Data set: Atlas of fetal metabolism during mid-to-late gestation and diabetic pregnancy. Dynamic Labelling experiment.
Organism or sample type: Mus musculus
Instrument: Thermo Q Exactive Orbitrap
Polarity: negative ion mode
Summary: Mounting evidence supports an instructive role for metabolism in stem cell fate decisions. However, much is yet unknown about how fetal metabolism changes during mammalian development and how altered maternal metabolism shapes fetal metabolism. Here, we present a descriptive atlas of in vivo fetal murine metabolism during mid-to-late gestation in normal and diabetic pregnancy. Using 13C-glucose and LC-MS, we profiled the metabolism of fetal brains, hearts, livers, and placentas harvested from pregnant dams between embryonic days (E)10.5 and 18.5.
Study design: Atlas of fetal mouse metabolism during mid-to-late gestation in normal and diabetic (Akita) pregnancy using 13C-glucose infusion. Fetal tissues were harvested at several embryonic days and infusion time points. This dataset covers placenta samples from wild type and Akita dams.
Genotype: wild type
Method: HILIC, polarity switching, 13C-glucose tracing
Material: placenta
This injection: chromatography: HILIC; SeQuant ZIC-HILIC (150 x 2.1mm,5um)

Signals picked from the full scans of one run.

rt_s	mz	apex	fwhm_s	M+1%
759	338.8948	1.5e4	79	-
759	110.9385	1.3e4	69	-
759	252.9439	1.3e4	127	-
763	209.1009	9.2e4	19	-
763	192.0743	4.2e4	16	-
763	313.9302	3.1e4	36	-
763	170.0922	2.4e4	13	-
763	377.1411	2.4e4	200	-
763	315.0653	2.2e4	13	-
763	357.8831	1.6e4	129	-
763	225.0755	1.4e4	29	-
763	197.9018	1.1e4	29	-
763	118.9314	1.1e4	66	-
763	408.8890	1.1e4	63	-
763	97.0281	1.1e4	160	-
766	95.9788	1.3e5	1304	-
766	114.9327	6.9e4	156	-
766	470.0073	1.7e4	189	-
766	458.8379	1.6e4	107	-
769	358.8794	5.7e4	143	21
769	380.8613	3.6e4	137	-
769	78.9655	2.0e4	556	-
769	166.0458	1.9e4	119	-
769	236.9206	1.8e4	150	-
769	94.9761	1.8e4	291	-
769	347.9866	1.3e4	111	-
769	141.0015	1.2e4	70	-
769	374.8522	1.2e4	107	-
769	436.8563	1.2e4	93	-
769	236.9097	1.1e4	43	-
773	156.9429	1.0e5	121	-
773	136.9350	2.2e4	197	-
773	166.0604	2.2e4	46	-
773	184.9368	1.9e4	223	-
773	260.9173	1.9e4	196	-
773	258.9027	1.7e4	150	-
773	132.0554	1.4e4	27	-
773	491.9895	1.2e4	97	-
773	284.0235	1.2e4	77	-
773	154.9395	1.2e4	103	-
773	138.9861	9.2e3	50	-
773	118.0397	8.3e3	23	-
776	292.8908	1.3e5	103	-
776	280.9022	8.7e4	237	-
776	294.8876	1.7e4	130	-
776	329.8952	1.4e4	114	-
776	154.9527	1.3e4	107	-
779	112.9359	3.7e4	13	-
779	234.9321	2.8e4	134	-
779	238.9000	1.2e4	97	-
779	231.0412	1.2e4	94	-
779	144.0653	1.0e4	121	-
782	194.9387	9.3e4	224	-
782	254.9062	2.0e4	123	-
782	172.9278	1.7e4	147	-
782	216.9210	1.4e4	118	-
782	240.8699	1.3e4	30	-
786	166.0459	1.8e4	47	-
786	496.8364	1.5e4	107	-
786	214.9384	1.2e4	73	-
786	221.1174	1.1e4	37	-
786	395.0891	1.1e4	94	-
786	221.0809	9.2e3	23	-
786	416.8325	9.0e3	30	-
789	355.0969	2.4e4	213	-
789	398.8718	2.1e4	153	-
789	273.8904	1.6e4	20	-
789	172.9489	1.6e4	104	-
789	393.8615	1.5e4	113	-
789	312.9026	1.5e4	210	-
789	218.9099	1.2e4	76	-
789	354.9032	1.2e4	80	-
789	117.0544	1.1e4	110	-
789	114.9568	9.1e3	37	-
789	253.1439	8.8e3	23	-
789	109.9407	8.8e3	23	-
793	172.9641	1.7e4	27	-
793	168.0571	1.3e4	267	-
793	396.8348	1.3e4	66	-
793	185.0444	1.1e4	100	-
793	154.9513	1.0e4	97	-
793	461.0609	1.0e4	94	-
793	430.8722	9.6e3	43	-
796	298.9127	8.1e4	237	-
796	279.9060	2.4e4	230	-
796	250.0359	1.5e4	227	-
796	430.8174	1.4e4	104	-
796	269.9284	8.7e3	23	-
799	215.0461	9.3e4	248	-
799	299.9124	1.6e4	210	-
799	172.9644	1.4e4	20	-
799	383.9823	9.8e3	83	-
799	211.1331	8.3e3	40	-
803	167.0525	1.6e4	277	-
803	253.0857	1.4e4	258	-
803	222.9257	1.4e4	107	-
803	114.9502	1.2e4	151	-
803	195.9383	1.0e4	107	-
806	220.9352	8.1e4	247	-
806	330.8589	1.7e4	120	-
806	432.8973	1.1e4	136	-
806	387.9970	1.0e4	57	-
806	125.0594	9.1e3	24	-
809	206.0458	1.2e5	247	-
809	208.9336	1.1e5	60	-
809	134.9718	7.6e4	181	-
809	286.9113	7.3e4	53	-
809	234.9206	5.7e4	114	-
809	288.9084	3.2e4	57	-
809	166.0605	2.3e4	135	-
809	281.9019	1.7e4	227	-
809	417.1786	1.4e4	53	-
809	311.9010	1.4e4	80	-
809	268.9009	1.3e4	43	-
809	498.8304	1.3e4	107	-
809	287.9109	1.2e4	43	-
813	214.9254	1.0e4	94	-
813	131.0700	9.8e3	118	-
813	364.8882	9.1e3	20	-
813	221.9350	9.1e3	77	-
813	569.9357	8.7e3	23	-
813	211.1078	8.3e3	37	-
816	392.8622	6.3e4	134	-
816	156.9538	5.4e4	164	-
816	134.8933	5.0e4	13	-
816	105.9345	4.9e4	17	-
816	143.9143	4.8e4	23	-
816	330.9207	2.8e4	150	-
816	219.9389	2.3e4	244	-
816	246.0564	2.1e4	54	-
816	166.0462	1.7e4	60	-
816	507.9613	1.3e4	97	-
816	242.1754	1.0e4	53	-
816	98.9506	8.5e3	57	-
816	154.0497	7.9e3	53	-
819	320.8947	7.5e4	167	-
819	196.0639	9.5e3	40	-
823	210.9305	4.6e4	60	-
823	328.1677	1.4e4	53	-
823	274.9244	1.3e4	118	-
823	172.9637	1.3e4	40	-
823	322.8842	9.5e3	91	-
823	300.9025	9.4e3	100	-
826	260.1285	1.0e4	105	-
826	175.9531	9.7e3	54	-
826	172.0967	9.4e3	44	-
826	226.1075	9.2e3	30	-
826	153.0908	8.9e3	40	-
826	419.8576	8.9e3	54	-
829	547.9540	1.4e4	107	-
833	232.9358	5.6e4	164	-
833	296.8750	2.5e4	157	-
833	415.8438	1.4e4	107	-
836	314.8852	1.6e5	141	-
836	319.8982	2.0e4	171	-
836	255.0390	1.6e4	217	-
836	220.8862	1.6e4	157	-
836	209.9331	1.3e4	47	-
836	172.9645	1.2e4	44	-
836	306.0037	8.3e3	27	-
836	114.9568	7.9e3	55	-
839	250.9469	1.7e5	164	-
843	172.9689	7.5e4	197	-
843	166.0461	1.7e4	111	-
843	240.8887	1.6e4	111	-
843	270.8924	1.2e4	74	-
843	447.9950	1.2e4	101	-
843	452.7999	1.2e4	103	-
843	91.0288	9.3e3	33	-
843	121.0394	8.7e3	34	-
843	307.1658	8.0e3	24	-
846	332.8956	2.7e4	153	-
846	251.9464	1.9e4	177	-
846	132.0554	1.7e4	71	-
846	125.8990	1.3e4	34	-
846	118.0397	1.2e4	23	-
846	107.0349	1.1e4	37	-
846	151.0751	7.4e3	40	-
849	414.8440	6.7e4	117	-
849	327.9843	2.4e4	151	-
849	454.8367	1.4e4	111	-
849	536.7837	1.1e4	64	-
853	254.9183	1.4e5	131	-
853	315.8844	2.7e4	153	-
853	420.8539	2.6e4	134	-
853	392.8338	1.8e4	121	-
853	255.9179	1.7e4	121	-
853	182.9302	1.2e4	124	-
853	518.8177	1.2e4	27	-
853	160.9682	9.6e3	47	-
856	154.9584	1.3e5	197	-
856	336.8672	8.6e4	121	18
856	260.8790	1.3e4	111	-
856	262.9187	1.3e4	88	-
856	352.8409	1.3e4	107	-
856	116.0784	9.2e3	67	-
856	298.8951	7.3e3	20	-
860	436.8261	4.3e4	121	30
860	209.0896	2.5e4	178	-
860	316.8816	1.7e4	111	-
860	385.8600	1.6e4	81	-
860	256.9145	1.5e4	124	-
860	321.8944	1.4e4	124	-
860	370.8513	1.3e4	111	-
863	354.8773	6.3e4	121	-
863	272.0180	3.1e4	134	-
863	393.9556	2.6e4	124	-
863	215.0915	7.3e3	20	-
866	290.0286	5.1e4	154	-
866	235.1329	1.7e4	298	-
866	264.1598	9.7e3	104	-
866	280.8815	9.5e3	78	-
870	312.0105	1.2e5	148	-
870	376.8593	8.2e4	75	16
870	360.8870	3.3e4	128	-
870	276.9005	3.0e4	108	-
870	476.8182	2.9e4	91	-
870	460.8456	2.2e4	108	-
870	520.8091	1.9e4	114	-
870	198.9355	1.8e4	161	-
870	291.9105	1.1e4	28	-
870	369.8874	9.8e3	24	-
873	294.9107	5.2e4	84	-
873	260.9284	3.1e4	131	-
873	176.9404	3.0e4	132	-
873	326.8506	1.5e4	81	-
873	206.9103	1.3e4	108	-
873	442.8321	1.3e4	58	-
873	146.9860	8.9e3	18	-
873	235.1806	8.7e3	27	-
877	224.9148	6.4e4	154	-
877	194.9512	6.2e4	118	-
877	321.0106	4.7e4	141	-
877	361.0030	3.0e4	55	-
877	542.7906	2.0e4	65	-
877	433.9480	1.8e4	98	-
877	498.7989	1.8e4	38	-
877	426.8582	1.6e4	65	-
877	499.9199	1.5e4	71	-
877	325.8932	1.2e4	24	-
877	187.9331	1.1e4	91	-
877	366.8427	1.1e4	41	-
881	244.9050	1.7e5	91	-
881	377.9819	1.1e5	88	-
881	304.9002	3.8e4	58	-
881	264.9077	3.2e4	71	-
881	253.9055	2.7e4	78	-
881	426.9744	2.4e4	54	-
881	282.9105	2.1e4	61	-
881	207.1380	1.5e4	234	-
881	604.7632	1.4e4	24	-
881	605.8838	1.4e4	41	-
881	290.8879	1.3e4	21	-
881	512.8306	1.3e4	24	-
881	348.8811	1.3e4	34	-
881	352.0028	1.2e4	38	-
881	539.9119	1.1e4	38	-
881	548.7946	1.0e4	17	-
884	417.9743	8.8e4	64	-
884	234.9439	4.2e4	61	-
884	482.8237	3.3e4	51	-
884	343.8695	2.5e4	27	-
884	396.8505	2.0e4	24	-
884	342.8718	1.8e4	51	-
884	363.8664	1.8e4	31	-
884	216.9333	1.3e4	58	-
884	582.7833	1.3e4	28	-
884	220.9176	1.3e4	101	-
884	312.8749	1.1e4	51	-
884	253.1438	1.0e4	78	-
887	316.8926	3.5e4	61	-
887	382.8642	3.1e4	51	-
887	448.8361	2.8e4	51	-
887	449.8333	2.0e4	24	-
887	355.8775	1.9e4	48	-
887	450.8287	1.9e4	41	-
887	238.9283	1.7e4	54	-
887	532.9384	1.3e4	41	-
887	246.9032	1.3e4	71	-
887	504.8037	1.2e4	13	-
887	362.8770	1.1e4	38	-
891	310.8769	1.6e5	64	-
891	483.9457	6.8e4	54	-
891	589.9098	6.0e4	47	-
891	523.9380	5.8e4	54	-
891	370.8715	3.8e4	51	-
891	556.7930	2.9e4	41	-
891	120.9951	2.9e4	68	-
891	534.8126	2.3e4	50	-
891	210.0798	2.2e4	68	-
891	466.9666	1.9e4	51	-
891	322.8923	1.8e4	33	-
891	340.9082	1.7e4	44	-
891	554.8016	1.7e4	33	-
891	146.9647	1.4e4	17	-
891	493.8102	1.4e4	34	-
891	469.8289	1.3e4	33	-
891	610.7682	1.2e4	13	-
891	328.8887	1.2e4	54	-
891	123.0438	1.1e4	151	-
894	359.8693	4.6e4	54	-
894	300.9158	2.4e4	51	-
894	419.8503	1.5e4	23	-
894	269.9279	1.4e4	81	-
894	160.9481	1.2e4	47	-
894	335.8823	1.1e4	27	-
894	330.8795	1.1e4	44	-
897	629.9022	5.0e4	43	-
897	436.8435	4.4e4	47	-
897	488.8275	3.4e4	40	-
897	662.7562	2.3e4	40	-
897	441.8456	2.1e4	23	-
897	735.8662	2.1e4	37	-
897	399.8624	2.0e4	37	-
897	505.8246	1.6e4	43	-
897	332.9003	1.5e4	30	-
897	418.8386	1.4e4	37	-
897	431.8577	1.3e4	34	-
897	490.8199	1.2e4	30	-
901	434.8538	6.6e4	47	-
901	540.8181	5.2e4	47	-
901	474.8465	4.0e4	43	-
901	331.8928	3.3e4	40	-
901	452.8364	2.9e4	34	-
901	417.8607	2.8e4	37	-
901	558.8005	2.3e4	27	-
901	591.7866	1.9e4	33	-
901	422.8569	1.8e4	33	-
901	596.7843	1.8e4	40	-
901	425.8499	1.7e4	44	-
901	446.8349	1.5e4	27	-
901	432.8142	1.3e4	48	-
901	549.7953	1.2e4	30	-
901	599.7746	1.2e4	23	-
901	497.8305	1.2e4	27	-
901	381.8721	1.2e4	20	-
901	163.1116	9.9e3	138	-
904	351.8888	4.7e4	43	-
904	438.8639	2.6e4	44	-
904	472.8321	2.2e4	30	-
904	376.8641	1.8e4	20	-
904	461.8370	1.7e4	47	-
904	538.8043	1.6e4	30	-
904	298.9069	1.6e4	17	-
904	366.8872	1.4e4	30	-
904	485.8220	1.4e4	27	-
904	541.8071	1.2e4	20	-
904	178.0531	1.2e4	158	-
904	100.0390	9.3e3	128	-
907	416.8405	2.0e5	47	8
907	408.8534	9.1e4	40	-
907	384.8748	8.6e4	40	-
907	562.7968	6.5e4	43	-
907	355.8711	5.2e4	37	-
907	372.8922	4.9e4	50	-
907	391.8664	2.5e4	40	-
907	406.8797	2.4e4	37	-
907	594.7934	2.2e4	33	-
907	411.8623	2.1e4	27	-
907	338.8836	2.1e4	33	-
907	648.7651	2.0e4	33	-
907	647.7721	1.7e4	20	-
907	604.7841	1.4e4	27	-
907	228.0691	1.4e4	237	-
907	656.7521	1.3e4	37	-
907	125.0595	1.1e4	58	-
907	605.7832	1.1e4	17	-
911	350.8691	1.6e5	54	-
911	456.8332	1.1e5	47	-
911	522.8036	7.4e4	40	-
911	293.8981	4.7e4	61	-
911	646.7827	3.6e4	47	-
911	695.8736	3.3e4	43	-
911	774.7259	2.6e4	37	-
911	465.8331	2.6e4	43	-
911	412.8847	2.2e4	33	-
911	280.9417	2.0e4	57	-
911	373.8839	1.6e4	23	-
911	644.7688	1.4e4	30	-
911	435.8428	1.4e4	20	-
911	595.7838	1.2e4	23	-
914	628.7681	6.5e4	40	-
914	306.9208	5.0e4	47	-
914	286.8897	1.9e4	57	-
914	564.7892	1.6e4	37	-
914	801.8381	1.6e4	37	-
914	476.8356	1.2e4	30	-
914	518.8483	1.2e4	20	-
917	840.6972	6.4e4	40	-
917	109.9846	2.7e4	78	-
917	396.8611	2.0e4	33	-
917	880.6901	1.8e4	33	-
917	246.8972	1.7e4	44	-
917	988.6468	1.6e4	33	-
917	860.6988	1.6e4	30	-
917	776.7172	1.4e4	27	-
917	530.8164	1.3e4	27	-
921	580.8111	5.6e4	61	-
921	478.8563	3.4e4	54	-
921	404.8710	3.0e4	37	-
